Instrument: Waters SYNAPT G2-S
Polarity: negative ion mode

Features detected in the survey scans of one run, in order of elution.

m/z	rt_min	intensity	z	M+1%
539.298	7.92	1.4e3	-	-
571.268	7.92	1.1e3	-	-
951.528	7.92	7.6e2	-	-
452.922	7.92	6.5e2	-	-
704.238	7.92	5.7e2	-	-
193.082	7.92	3.4e2	-	-
130.967	7.94	1.6e3	-	-
647.339	7.94	9.3e2	-	-
815.549	7.94	7.1e2	-	-
378.918	7.94	6.7e2	-	-
310.931	7.94	6.7e2	-	-
305.178	7.94	6.3e2	-	-
299.142	7.94	5.9e2	-	-
591.318	7.94	4.5e2	-	-
588.896	7.94	4.1e2	-	-
852.572	7.95	9.1e2	-	-
463.288	7.95	4.6e2	-	-
446.903	7.95	3.7e2	-	-
772.226	7.95	3.3e2	-	-
502.290	7.97	1.5e3	-	-
281.123	7.97	7.7e2	-	-
261.150	7.97	6.0e2	-	-
153.093	7.97	5.4e2	-	-
894.542	7.97	3.9e2	-	-
609.225	7.99	3.1e3	-	-
183.139	7.99	7.8e2	-	-
633.362	7.99	6.4e2	-	-
695.464	7.99	3.8e2	-	-
874.490	7.99	3.7e2	-	-
701.349	7.99	3.4e2	-	-
281.139	8.00	1.2e3	-	-
901.504	8.00	8.0e2	-	-
520.909	8.00	5.3e2	-	-
154.948	8.00	5.3e2	-	-
97.030	8.00	3.8e2	-	-
533.308	8.00	3.6e2	-	-
179.066	8.00	3.3e2	-	-
499.304	8.02	6.6e2	-	-
817.561	8.02	4.8e2	-	-
253.144	8.02	4.4e2	-	-
